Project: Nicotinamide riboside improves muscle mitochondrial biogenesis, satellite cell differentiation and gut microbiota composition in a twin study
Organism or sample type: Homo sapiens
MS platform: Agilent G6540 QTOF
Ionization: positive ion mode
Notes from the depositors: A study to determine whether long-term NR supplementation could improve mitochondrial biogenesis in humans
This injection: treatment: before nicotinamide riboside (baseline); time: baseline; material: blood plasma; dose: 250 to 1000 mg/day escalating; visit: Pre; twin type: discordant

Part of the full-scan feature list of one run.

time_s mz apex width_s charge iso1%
250 141.102 4.0e2 13 - -
250 541.455 3.8e2 5 - -
251 175.072 1.7e3 4 - -
251 157.171 6.3e2 4 - -
251 224.174 4.3e2 3 - -
251 349.294 3.8e2 5 - -
251 679.511 9.6e2 15 - -
251 311.315 9.0e2 8 - -
251 453.342 5.1e2 3 - -
252 243.134 6.7e2 17 - -
252 498.399 4.2e2 9 - -
253 174.124 8.7e2 4 - -
253 251.185 7.0e2 23 - -
253 226.024 6.0e2 4 - -
253 210.161 5.8e2 10 - -
253 199.181 5.4e2 4 - -
253 208.135 5.2e2 20 - -
254 149.060 2.1e3 4 - -
254 103.054 9.3e2 6 - -
254 359.126 7.4e2 9 - -
254 139.049 4.5e2 16 - -
254 258.109 1.2e3 4 - -
254 828.533 7.4e2 5 - -
254 615.487 6.9e2 48 - -
254 155.118 6.5e2 4 - -
254 257.223 6.0e2 13 - -
254 496.339 4.7e2 12 - -
255 210.051 8.8e2 4 - -
255 168.122 8.6e2 12 - -
255 312.231 6.1e2 5 - -
255 222.113 6.1e2 11 - -
255 179.126 4.2e2 12 - -
255 658.509 7.9e2 32 - -
255 213.194 5.5e2 4 - -
255 243.206 5.3e2 11 - -
255 310.133 4.0e2 7 - -
256 175.108 1.5e3 20 - -
256 114.056 1.2e3 26 - -
256 375.101 7.6e2 9 - -
256 170.128 5.8e2 10 - -
256 266.106 5.2e2 12 - -
256 406.202 4.8e2 6 - -
256 283.175 4.3e2 9 - -
256 133.076 3.9e2 6 - -
257 537.535 1.1e3 30 - -
257 145.097 4.5e2 7 - -
257 224.174 3.8e2 7 - -
257 384.348 1.3e3 7 - -
257 363.311 5.6e2 31 - -
257 198.158 4.5e2 12 - -
257 153.138 4.0e2 2 - -
257 395.173 3.9e2 5 - -
258 794.550 1.4e3 4 - -
258 312.156 9.7e2 10 - -
258 428.337 7.7e2 25 - -
258 162.126 6.4e2 9 - -
258 364.142 6.3e2 3 - -
258 196.147 5.4e2 7 - -
258 392.292 4.4e2 4 - -
258 154.084 4.0e2 4 - -
259 172.098 1.2e3 4 - -
259 359.123 8.1e2 11 - -
259 447.203 7.9e2 2 - -
259 394.165 7.9e2 4 - -
259 469.436 7.6e2 7 - -
259 408.180 7.4e2 9 - -
259 495.237 5.4e2 4 - -
259 122.096 5.2e2 6 - -
259 435.180 5.0e2 5 - -
259 89.060 4.7e2 7 - -
259 128.071 7.6e2 8 - -
259 203.122 4.3e2 6 - -
259 255.206 3.8e2 6 - -
260 202.118 1.7e3 6 - -
260 129.102 1.1e3 16 - -
260 453.400 7.5e2 7 - -
260 473.134 3.9e2 9 - -
260 289.292 3.9e2 7 - -
260 265.035 1.2e3 4 - -
260 249.135 1.1e3 6 - -
260 142.065 1.0e3 4 - -
260 157.076 1.0e3 6 - -
260 475.132 8.4e2 3 - -
260 557.444 6.0e2 34 - -
260 491.105 5.5e2 3 - -
260 133.080 4.6e2 12 - -
260 795.549 4.6e2 5 - -
260 365.342 3.9e2 5 - -
261 130.065 2.2e3 4 - -
261 192.066 2.1e3 3 - -
261 115.055 1.5e3 4 - -
261 170.060 1.4e3 4 - -
261 227.079 1.4e3 4 - -
261 117.057 1.1e3 4 - -
261 375.097 1.0e3 7 - -
261 432.121 9.9e2 5 - -
261 156.113 7.7e2 22 - -
261 702.164 7.4e2 2 - -
261 598.252 5.3e2 4 - -
261 145.081 4.6e2 6 - -
